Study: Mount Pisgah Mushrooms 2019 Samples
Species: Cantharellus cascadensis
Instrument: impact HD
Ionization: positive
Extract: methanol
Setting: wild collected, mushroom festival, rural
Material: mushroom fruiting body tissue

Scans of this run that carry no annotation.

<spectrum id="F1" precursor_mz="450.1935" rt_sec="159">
<mz>282.1235 300.1346 301.1379 318.1459 319.1488 320.1546</mz>
<rel_int>3 21 4 100 19 3</rel_int>
</spectrum>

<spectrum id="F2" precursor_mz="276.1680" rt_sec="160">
<mz>84.0172 96.0180 114.0310 115.0317 120.0580 142.0294 160.0407 170.0406 171.0446 180.1205 198.1318 202.0695 216.1431 217.1468</mz>
<rel_int>15 7 54 7 14 20 15 100 19 9 37 11 71 7</rel_int>
</spectrum>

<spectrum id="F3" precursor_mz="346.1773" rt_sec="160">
<mz>84.0174 114.0303 119.0630 120.0562 123.0566 136.0387 142.0289 147.0576 156.0522 160.0404 210.1323 328.2067 329.1400 344.1974</mz>
<rel_int>12 100 12 12 12 10 62 10 10 46 12 11 14 10</rel_int>
</spectrum>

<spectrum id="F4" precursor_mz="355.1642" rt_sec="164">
<mz>110.0470 147.0592 153.0197 193.0804 206.1009 223.0786 239.1245 291.1589 293.1559 336.1679 337.1627 353.1476 353.1902 355.1662</mz>
<rel_int>11 10 10 13 11 19 12 13 10 17 36 29 9 100</rel_int>
</spectrum>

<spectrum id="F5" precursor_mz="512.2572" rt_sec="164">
<mz>110.0467 156.0563 157.0596 222.1085 223.1138 268.1172 269.1215 464.2341 466.2507 467.2540 468.2639 494.2469 510.2411 512.2570</mz>
<rel_int>10 12 2 8 2 8 2 2 29 9 5 2 6 100</rel_int>
</spectrum>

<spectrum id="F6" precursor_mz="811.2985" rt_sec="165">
<mz>366.1174 493.1833 494.2137 509.1801 510.1787 519.1640 537.1755 538.1771 539.1782 555.1860 556.1883 685.2635 686.2655 811.2971</mz>
<rel_int>3 5 4 24 8 4 100 27 5 14 4 10 3 27</rel_int>
</spectrum>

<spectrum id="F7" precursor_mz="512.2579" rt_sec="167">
<mz>110.0467 156.0561 227.1119 309.1194 355.1319 464.2347 465.2396 466.2505 467.2540 468.2636 494.2454 509.2642 510.2433 512.2573</mz>
<rel_int>12 11 2 5 2 15 4 32 10 6 3 2 33 100</rel_int>
</spectrum>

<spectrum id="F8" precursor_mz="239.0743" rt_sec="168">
<mz>91.0287 105.0461 110.0485 117.0461 121.0768 128.0452 153.1191 164.0862 169.0844 193.1507 197.1490 217.0586 221.1487 239.0736</mz>
<rel_int>9 11 22 10 10 11 12 8 9 11 8 9 34 100</rel_int>
</spectrum>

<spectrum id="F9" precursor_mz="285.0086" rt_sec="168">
<mz>65.0087 80.0225 92.0231 93.0260 108.0195 109.0231 110.0350 129.9942 131.9901 155.9909 156.9932 157.9874 266.1627 283.1898</mz>
<rel_int>4 3 70 4 100 5 7 9 3 89 5 3 3 4</rel_int>
</spectrum>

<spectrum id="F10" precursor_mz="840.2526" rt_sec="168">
<mz>440.0996 512.2569 538.1347 539.1362 564.1326 565.1428 566.1293 567.1329 568.1324 584.1404 585.1414 714.2147 715.2177 840.2510</mz>
<rel_int>2 3 29 8 8 2 100 33 6 12 3 10 3 27</rel_int>
</spectrum>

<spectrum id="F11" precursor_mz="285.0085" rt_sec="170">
<mz>65.0097 80.0212 92.0230 93.0268 108.0197 109.0228 110.0352 129.9943 131.9910 155.9908 156.9943 157.9870 266.1263</mz>
<rel_int>4 3 78 4 100 5 6 10 3 90 4 2 3</rel_int>
</spectrum>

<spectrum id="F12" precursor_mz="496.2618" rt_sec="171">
<mz>110.0468 156.0561 163.0918 181.1037 208.0914 209.1004 223.1172 251.1149 254.0997 450.2556 451.2578 452.2677 494.2467 496.2621</mz>
<rel_int>7 9 2 2 4 2 4 2 3 38 11 5 4 100</rel_int>
</spectrum>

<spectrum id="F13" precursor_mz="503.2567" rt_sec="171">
<mz>130.0274 138.0331 156.0454 172.0414 174.0572 184.0422 190.0535 201.0704 202.0543 219.0815 220.0658 221.0694 309.1587 339.1708</mz>
<rel_int>23 18 20 8 26 45 17 20 19 19 100 9 14 10</rel_int>
</spectrum>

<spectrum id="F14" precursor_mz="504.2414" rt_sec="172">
<mz>130.0269 138.0331 156.0452 172.0414 174.0576 184.0422 190.0530 201.0695 202.0540 219.0819 220.0657 221.0692 309.1580 339.1710</mz>
<rel_int>22 19 20 8 29 44 16 18 17 18 100 11 12 17</rel_int>
</spectrum>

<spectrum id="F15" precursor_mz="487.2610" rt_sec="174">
<mz>97.0389 123.0206 156.0451 168.0461 185.0740 186.0580 203.0861 204.0696 227.1122 245.1242 269.1228 305.1639 323.1752 324.1786</mz>
<rel_int>31 52 23 54 28 34 18 100 22 33 20 20 93 16</rel_int>
</spectrum>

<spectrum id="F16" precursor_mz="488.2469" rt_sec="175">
<mz>97.0390 123.0207 130.0272 140.0488 156.0452 168.0462 169.0491 185.0738 186.0586 203.0857 204.0701 227.1127 245.1240 323.1750</mz>
<rel_int>12 20 13 11 26 100 9 79 19 49 48 9 11 44</rel_int>
</spectrum>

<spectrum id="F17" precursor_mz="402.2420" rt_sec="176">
<mz>88.0488 100.0500 118.0625 119.0648 123.0208 225.1324 245.1237 246.1547 249.1350 303.1476 304.1510 323.1744 400.2535 402.2379</mz>
<rel_int>13 25 100 8 12 5 6 5 4 24 4 18 7 6</rel_int>
</spectrum>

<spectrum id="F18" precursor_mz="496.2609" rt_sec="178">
<mz>110.0465 139.0159 156.0561 222.1080 268.1163 295.1403 432.2419 435.2449 450.2550 451.2572 452.2672 478.2509 494.2407 496.2616</mz>
<rel_int>6 2 9 8 6 2 3 3 47 13 7 2 8 100</rel_int>
</spectrum>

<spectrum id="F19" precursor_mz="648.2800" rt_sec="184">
<mz>145.0397 151.0547 275.1510 287.1520 303.1487 305.1638 307.1785 308.0786 308.1840 321.1592 323.1749 339.1706 341.1867 342.1899</mz>
<rel_int>33 18 32 66 43 41 91 23 23 20 53 22 100 23</rel_int>
</spectrum>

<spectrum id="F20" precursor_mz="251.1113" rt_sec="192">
<mz>91.0276 105.0465 107.0251 109.0780 119.0619 121.0028 124.0149 129.0483 143.0608 147.0567 147.0949 203.0496 231.0724 251.1119</mz>
<rel_int>9 7 11 8 8 7 12 8 8 9 10 8 8 100</rel_int>
</spectrum>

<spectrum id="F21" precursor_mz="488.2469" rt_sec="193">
<mz>130.0272 138.0330 156.0452 172.0414 174.0572 184.0420 189.0689 190.0531 201.0697 202.0540 219.0817 220.0658 275.1516 303.1484</mz>
<rel_int>37 32 28 16 31 69 15 18 44 21 38 100 16 14</rel_int>
</spectrum>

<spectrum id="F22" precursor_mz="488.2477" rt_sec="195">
<mz>126.0317 130.0272 138.0328 156.0452 172.0413 174.0571 184.0422 190.0533 201.0704 202.0542 220.0658 221.0688 275.1519 303.1487</mz>
<rel_int>7 19 18 21 7 32 36 18 7 17 100 10 9 18</rel_int>
</spectrum>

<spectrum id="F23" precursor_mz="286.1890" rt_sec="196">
<mz>85.0013 86.0046 97.0754 125.0730 144.0807 227.1125 286.1893</mz>
<rel_int>100 4 3 4 13 9 16</rel_int>
</spectrum>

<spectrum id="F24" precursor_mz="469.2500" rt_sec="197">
<mz>130.0275 140.0492 156.0452 168.0462 169.0495 173.0729 174.0574 185.0740 186.0590 203.0857 204.0701 287.1527 305.1640 306.1672</mz>
<rel_int>15 10 28 100 8 7 8 80 9 47 44 10 52 11</rel_int>
</spectrum>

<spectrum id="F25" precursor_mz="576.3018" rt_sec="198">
<mz>125.0732 136.0397 242.1254 244.1053 260.1375 261.1404 392.1860 393.1882 426.2447 427.2477 444.2556 445.2585 446.2617 576.3014</mz>
<rel_int>5 21 3 6 89 15 13 3 26 8 100 29 4 44</rel_int>
</spectrum>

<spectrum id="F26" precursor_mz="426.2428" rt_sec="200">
<mz>81.0420 87.0171 112.0514 123.0319 124.0525 130.0638 142.0648 160.0768 161.0807 242.1250 305.1640 409.2072 424.2650 426.2438</mz>
<rel_int>3 3 8 16 25 3 13 100 9 2 5 5 2 6</rel_int>
</spectrum>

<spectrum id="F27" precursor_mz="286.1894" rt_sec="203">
<mz>85.0011 144.0356 145.0437 146.0480 147.0586 155.0385 157.0446 158.0498 159.0600 161.0772 171.0614 173.0772 185.0776 199.0936</mz>
<rel_int>58 11 100 16 24 11 60 15 41 12 39 23 31 28</rel_int>
</spectrum>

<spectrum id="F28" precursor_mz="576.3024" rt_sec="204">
<mz>125.0728 136.0398 244.1053 260.1372 261.1400 392.1869 426.2442 427.2449 442.2399 444.2556 445.2574 446.2631 574.3020 576.3016</mz>
<rel_int>5 33 6 56 9 17 20 6 4 100 30 6 5 67</rel_int>
</spectrum>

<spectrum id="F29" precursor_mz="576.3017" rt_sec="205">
<mz>109.0402 125.0730 136.0397 244.1052 260.1375 261.1402 268.0911 392.1858 426.2446 427.2475 444.2555 445.2586 446.2618 576.3019</mz>
<rel_int>4 7 46 8 80 13 4 17 22 6 100 28 4 49</rel_int>
</spectrum>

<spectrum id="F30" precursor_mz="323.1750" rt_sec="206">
<mz>79.0266 95.0232 99.0183 105.0449 107.0243 109.0399 117.0462 119.0620 123.0211 123.0571 125.0725 133.0423 141.0333 147.0958</mz>
<rel_int>61 73 68 100 100 63 63 77 64 79 78 73 70 62</rel_int>
</spectrum>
